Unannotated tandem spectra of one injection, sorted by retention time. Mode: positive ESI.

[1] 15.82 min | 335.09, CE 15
122.95:54 138.95:100 139.95:33 156.96:66 159.04:23 174.97:33 190.98:45 201.00:86 202.98:26 219.01:29 219.01:24 230.10:35 235.06:25 261.05:62

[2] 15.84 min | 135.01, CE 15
59.11:21 63.07:100 66.12:46 72.93:64 79.61:26 82.83:43 87.34:54 102.30:22 104.59:26 107.78:27 110.74:48 113.43:24 114.63:22 123.96:25

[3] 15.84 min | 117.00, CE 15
82.14:100

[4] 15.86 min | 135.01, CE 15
78.98:100 80.73:34

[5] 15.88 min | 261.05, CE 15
55.22:41 78.24:54 82.06:39 84.92:100 114.28:45 116.35:50 142.15:49 164.44:62 178.06:49 214.68:44 233.42:38 235.53:40 250.10:70 252.02:50

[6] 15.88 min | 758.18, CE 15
207.03:27 221.08:40 266.99:35 281.04:100 281.05:45 282.04:48 283.04:24 326.96:37 341.01:61 342.00:32 344.08:23 415.02:29 503.08:32 758.19:40

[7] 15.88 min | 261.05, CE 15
71.89:38 105.00:30 119.49:21 135.39:37 146.72:62 156.56:37 166.96:18 219.00:33 230.10:26 255.28:23 258.13:100

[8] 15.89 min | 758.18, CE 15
207.03:17 221.08:37 266.99:19 281.04:100 282.04:30 326.96:19 341.01:33 342.01:15 343.00:15 355.06:23 415.03:12 429.07:14 430.08:16 758.18:15

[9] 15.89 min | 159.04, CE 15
50.29:38 57.82:43 78.31:39 94.47:37 98.37:35 101.00:45 108.25:100 108.85:38 115.00:54 117.00:77 120.20:38 123.22:37 129.03:34 159.04:71

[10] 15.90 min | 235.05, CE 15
69.47:17 105.00:18 117.48:14 120.17:18 122.95:14 133.00:21 138.95:100 139.95:12 146.95:21 156.96:17 157.27:24 187.83:14 190.97:11 214.07:16

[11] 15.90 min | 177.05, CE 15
62.99:58 78.99:100 91.99:27 101.00:41 117.00:57 131.01:64 133.01:23 135.01:55 135.01:38 137.00:25 141.04:41 147.04:29 159.04:87 161.04:21

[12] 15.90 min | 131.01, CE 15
62.59:48 78.98:100

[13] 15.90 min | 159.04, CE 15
61.01:52 77.51:34 87.02:66 89.00:38 101.00:34 103.02:32 111.03:74 113.00:40 113.54:32 117.00:100 129.04:40 141.03:97 147.01:52 159.04:49

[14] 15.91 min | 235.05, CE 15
79.05:8 79.06:2 100.07:5 122.95:5 132.69:5 133.93:11 138.95:100 141.03:6 146.95:5 159.04:9 189.11:9 191.00:12 195.97:22 235.05:7

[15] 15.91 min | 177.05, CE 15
62.99:19 78.01:29 78.99:100 87.03:44 103.02:31 105.00:57 107.00:18 107.02:70 113.01:27 117.00:29 129.03:34 131.01:24 135.01:42 159.04:98

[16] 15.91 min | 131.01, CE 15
52.13:80 89.36:93 131.01:100

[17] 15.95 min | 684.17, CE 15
55.47:11 207.03:58 221.08:39 266.99:28 281.04:13 341.01:100 342.01:36 355.06:27 356.05:15 429.07:58 430.07:13 430.07:16 431.07:18 684.17:12

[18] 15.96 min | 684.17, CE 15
147.06:43 207.03:52 208.03:17 221.08:51 266.99:30 267.99:17 281.04:34 283.04:17 341.01:100 342.01:43 355.06:50 429.07:75 430.07:42 684.17:36

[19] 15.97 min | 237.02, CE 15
67.04:40 79.48:27 83.16:32 116.06:29 120.57:52 122.95:33 138.95:100 155.07:25 155.91:24 156.96:32 158.17:40 170.06:26 173.37:37 231.10:25

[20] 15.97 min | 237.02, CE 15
95.45:45 117.00:100 120.94:24 133.02:26 135.04:72 138.95:93 139.94:26 148.97:46 164.96:38 171.71:34 178.45:24 194.97:28 194.99:28 235.05:35

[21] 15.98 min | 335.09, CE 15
78.99:21 121.08:16 122.95:49 138.95:100 156.96:20 159.04:13 162.99:14 194.97:24 201.00:15 202.98:15 219.01:34 261.05:16 262.05:14 332.81:15

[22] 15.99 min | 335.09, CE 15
122.95:34 138.95:100 159.04:10 164.96:13 180.99:20 189.00:14 190.98:16 192.95:11 194.97:10 201.00:28 219.01:33 220.01:14 244.12:11 261.05:36

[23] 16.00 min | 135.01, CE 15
66.93:64 69.95:67 70.96:67 70.99:71 73.96:98 82.18:100 84.65:74 88.69:86 90.04:78 100.12:95 104.57:91 105.00:60 109.13:83 124.73:72

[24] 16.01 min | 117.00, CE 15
66.14:37 109.42:88 109.46:100

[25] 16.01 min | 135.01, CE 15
58.37:93 60.16:100

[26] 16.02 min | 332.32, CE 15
91.05:29 122.96:33 138.95:60 156.96:25 164.96:19 180.99:13 190.98:18 194.97:17 200.99:14 219.01:14 240.26:23 261.05:11 297.69:12 332.32:100

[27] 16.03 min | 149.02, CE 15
63.29:51 91.20:100 117.88:43 131.64:38 132.10:90 134.02:38 135.01:51

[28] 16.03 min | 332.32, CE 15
99.63:40 122.96:25 138.95:100 139.11:15 159.04:17 162.99:15 164.96:30 200.99:22 219.01:14 220.01:13 240.26:55 261.05:36 307.99:11 332.32:59

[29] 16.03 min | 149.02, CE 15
124.25:100

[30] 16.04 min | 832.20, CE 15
66.38:17 147.06:23 207.03:28 221.08:67 266.99:30 281.04:62 282.04:24 341.01:35 342.01:18 355.06:100 356.06:50 357.05:27 415.02:18 832.19:16

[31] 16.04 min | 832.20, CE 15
73.05:8 147.06:10 221.08:44 222.08:14 266.98:10 266.99:28 281.04:61 282.04:8 283.04:8 341.01:20 355.06:100 356.06:35 415.02:12 832.21:29

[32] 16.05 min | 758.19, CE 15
147.06:29 207.02:19 221.08:18 281.04:100 282.04:36 282.05:16 283.04:29 341.01:66 342.00:16 355.06:17 415.02:19 429.07:21 503.09:15 758.19:21

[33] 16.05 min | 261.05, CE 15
103.02:82 107.06:70 119.29:100 122.95:100 142.65:68 146.95:64 174.98:85 181.59:89 203.39:100 212.09:66 222.96:60 226.29:60 233.92:55 238.41:62

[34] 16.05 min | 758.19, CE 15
147.06:25 207.03:15 221.08:27 281.04:100 282.04:15 282.04:15 283.04:13 341.01:40 342.01:13 355.06:22 415.02:14 429.07:13 503.09:18 758.19:11

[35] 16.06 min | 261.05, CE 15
102.98:41 105.71:49 113.00:30 122.96:100 138.80:29 143.11:47 146.95:25 146.99:25 157.58:23 201.00:24 206.95:33 219.01:34 260.91:31 261.05:26

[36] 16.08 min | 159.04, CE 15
61.01:19 62.99:20 78.98:33 79.05:47 101.01:26 115.05:19 117.00:100 127.02:31 129.03:31 131.01:24 131.02:56 141.03:31 147.51:21 159.05:19

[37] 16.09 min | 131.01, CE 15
113.00:100

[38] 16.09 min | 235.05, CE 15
74.48:10 78.99:17 111.15:14 120.94:12 123.96:19 138.95:100 140.95:11 148.97:19 156.96:19 164.98:39 174.97:14 176.96:32 183.31:14 194.97:23

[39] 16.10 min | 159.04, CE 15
62.99:100 63.10:59 75.46:41 78.98:51 85.01:50 97.01:31 97.01:86 101.99:41 107.01:41 117.06:43 141.04:57 159.04:95

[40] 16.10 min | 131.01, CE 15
105.67:50 107.01:100

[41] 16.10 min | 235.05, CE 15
78.98:16 103.02:15 115.05:18 118.01:12 122.95:11 138.95:100 139.29:12 140.95:33 145.01:12 159.04:19 159.05:19 166.95:24 176.96:15 194.97:10

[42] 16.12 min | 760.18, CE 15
147.06:18 207.03:21 281.04:100 282.04:71 283.04:59 326.95:17 341.01:38 342.00:16 343.00:18 344.00:19 357.06:17 415.02:17 430.07:25 760.19:41

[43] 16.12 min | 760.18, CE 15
147.06:38 205.05:23 207.03:24 221.08:26 281.04:100 282.04:46 283.04:62 326.96:23 341.00:48 342.00:21 343.00:44 429.07:37 503.09:19 760.18:45

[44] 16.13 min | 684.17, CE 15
73.05:26 147.06:44 250.64:60 266.99:45 281.04:29 298.51:26 341.00:34 341.01:100 342.01:26 343.00:34 400.97:28 429.07:28 430.08:24 684.17:30

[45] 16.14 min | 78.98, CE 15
57.96:100 73.74:77

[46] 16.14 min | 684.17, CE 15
207.03:65 222.08:24 266.99:50 267.99:48 281.04:58 341.00:47 341.01:96 342.01:39 400.97:31 429.07:100 429.08:51 430.07:57 490.04:26 684.17:60

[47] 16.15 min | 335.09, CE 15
100.27:16 114.35:18 117.00:16 122.95:46 138.95:100 156.96:24 159.04:15 162.99:17 177.00:21 190.98:27 191.09:18 194.97:15 220.01:15 261.05:65

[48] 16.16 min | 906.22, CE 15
207.03:29 221.08:38 281.04:22 281.04:24 341.01:96 342.00:21 343.01:22 355.06:100 355.06:21 356.06:26 357.05:21 429.07:84 430.07:24 906.22:48

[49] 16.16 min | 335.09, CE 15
78.98:32 138.95:100 140.97:31 156.96:49 159.04:65 162.98:55 164.96:38 181.70:29 191.98:25 194.97:30 201.00:40 202.98:33 219.01:94 261.05:39

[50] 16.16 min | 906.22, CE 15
73.05:20 147.06:42 207.03:22 221.08:94 266.99:37 281.04:85 282.04:22 341.01:96 355.05:34 355.06:100 356.06:50 429.07:77 430.07:29 906.22:73

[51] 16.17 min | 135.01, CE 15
66.95:74 73.69:100 74.30:36 88.18:54 89.06:64 89.24:56 90.41:77 91.99:40 96.05:55 102.94:45 103.31:51 112.39:50 122.89:51 130.13:89

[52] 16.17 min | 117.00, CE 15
87.44:62 101.30:100

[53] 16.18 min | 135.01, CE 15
78.98:100 89.09:91

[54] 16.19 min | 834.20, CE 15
73.05:16 221.08:48 222.08:25 266.99:34 281.04:66 282.04:34 283.04:20 326.96:16 342.01:18 355.06:100 356.05:22 356.06:23 357.05:24 834.21:51

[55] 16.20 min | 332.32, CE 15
79.05:21 91.05:23 122.95:21 138.95:94 156.96:15 159.04:27 162.98:31 190.98:17 201.00:16 219.01:47 240.26:55 241.26:17 261.05:22 332.32:100

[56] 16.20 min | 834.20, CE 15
73.05:26 147.06:23 221.08:46 222.08:20 266.99:61 281.04:86 282.04:32 326.95:18 341.01:19 355.06:100 356.06:89 357.06:33 358.06:24 834.20:74

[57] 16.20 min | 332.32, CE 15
91.05:35 122.96:29 138.95:100 140.96:21 159.04:36 162.98:44 164.96:23 180.99:23 190.98:31 219.01:59 240.26:65 261.05:30 332.32:93 332.32:34

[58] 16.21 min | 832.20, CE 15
73.05:12 147.06:16 207.03:18 221.08:28 222.08:8 266.99:30 281.04:52 282.04:24 341.01:28 342.01:9 355.06:100 356.06:30 415.02:14 832.20:29

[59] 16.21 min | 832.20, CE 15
73.05:8 147.06:11 207.03:17 221.08:32 266.99:20 281.04:57 282.04:19 341.01:22 355.06:100 356.06:28 357.05:12 429.07:9 430.07:8 832.20:31

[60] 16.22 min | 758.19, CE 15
147.06:32 207.03:25 221.08:23 281.04:100 282.04:23 326.95:13 341.00:41 342.00:9 342.01:13 355.06:19 356.06:11 429.07:17 503.09:19 758.19:35

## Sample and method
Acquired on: Waters SYNAPT G2-S
